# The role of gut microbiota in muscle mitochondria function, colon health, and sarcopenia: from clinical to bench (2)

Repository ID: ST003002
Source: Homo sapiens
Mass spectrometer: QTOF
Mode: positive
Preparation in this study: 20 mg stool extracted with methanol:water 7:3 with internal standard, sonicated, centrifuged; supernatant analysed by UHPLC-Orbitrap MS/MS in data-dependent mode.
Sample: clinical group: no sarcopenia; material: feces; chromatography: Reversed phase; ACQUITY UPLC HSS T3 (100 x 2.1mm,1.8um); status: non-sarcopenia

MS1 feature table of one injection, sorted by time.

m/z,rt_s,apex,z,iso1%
130.159,8,2.9e2,-,-
925.012,9,2.7e2,-,-
959.960,12,2.9e2,-,-
694.138,18,2.7e2,-,-
158.964,21,3.8e2,-,-
925.011,28,2.7e2,-,-
959.959,29,3.1e2,-,-
158.964,38,2.9e2,-,-
248.006,41,1.0e3,-,-
311.930,41,7.5e2,-,-
575.014,41,7.1e2,-,-
666.971,41,4.9e2,-,-
327.903,41,4.1e2,-,-
120.966,42,1.1e3,-,-
515.006,42,8.8e2,-,-
672.991,42,8.4e2,-,-
139.915,42,6.5e2,-,-
754.993,42,5.4e2,-,-
608.962,42,3.4e2,-,-
546.954,42,1.1e3,-,-
688.966,42,9.5e2,-,-
704.938,42,7.5e2,-,-
622.937,42,6.8e2,-,-
770.967,42,6.3e2,-,-
600.943,42,5.7e2,-,-
398.923,42,5.7e2,-,-
138.939,42,5.4e2,-,-
302.944,42,4.3e2,-,-
458.932,43,9.5e2,-,-
378.926,43,9.4e2,-,-
316.919,43,6.9e2,-,-
146.165,44,1.1e3,-,-
112.896,44,1.0e3,-,-
114.893,44,6.5e2,-,-
226.132,46,9.3e2,-,-
325.200,46,3.9e2,-,-
300.946,47,7.6e2,-,-
218.943,47,4.1e2,-,-
120.966,48,4.7e2,-,-
140.995,48,4.0e2,-,-
184.073,48,3.8e2,-,-
152.022,48,7.5e2,-,-
193.998,48,7.1e2,-,-
107.126,48,5.7e2,-,-
168.100,49,8.6e2,-,-
153.100,49,7.6e2,-,-
267.142,49,7.4e2,-,-
79.042,49,5.2e2,-,-
381.078,49,3.2e2,-,-
217.068,49,9.3e2,-,-
277.212,49,9.2e2,-,-
296.226,49,8.3e2,-,-
152.107,49,8.2e2,-,-
357.249,49,7.8e2,-,-
224.127,49,6.9e2,-,-
196.133,49,5.8e2,-,-
70.065,49,5.0e2,-,-
117.055,49,4.7e2,-,-
107.073,49,4.4e2,-,-
80.050,49,4.2e2,-,-
140.069,49,4.0e2,-,-
83.050,50,1.0e3,-,-
56.050,50,9.3e2,-,-
124.039,50,8.2e2,-,-
116.071,50,4.9e2,-,-
162.113,50,4.2e2,-,-
82.065,50,4.2e2,-,-
152.071,50,6.2e2,-,-
103.039,50,5.3e2,-,-
203.140,50,4.5e2,-,-
747.250,50,3.2e2,-,-
84.081,51,8.6e2,-,-
85.029,51,7.7e2,-,-
97.029,51,5.4e2,-,-
180.101,51,3.9e2,-,-
412.149,52,5.1e2,-,-
296.084,52,4.5e2,-,-
252.168,52,1.0e3,-,-
483.154,52,7.4e2,-,-
218.069,52,3.2e2,-,-
245.233,53,9.7e2,-,-
112.112,53,7.8e2,-,-
307.014,53,1.1e3,-,-
117.022,53,7.9e2,-,-
317.040,53,7.4e2,-,-
461.012,53,5.2e2,-,-
131.010,53,3.7e2,-,-
227.008,53,3.4e2,-,-
404.993,53,3.4e2,-,-
122.002,54,1.1e3,-,-
116.977,54,8.7e2,-,-
416.980,54,8.6e2,-,-
73.084,54,7.7e2,-,-
262.981,54,7.5e2,-,-
338.967,54,7.4e2,-,-
73.975,54,6.9e2,-,-
230.959,54,5.2e2,-,-
367.953,54,4.1e2,-,-
75.481,54,3.7e2,-,-
274.966,54,3.5e2,-,-
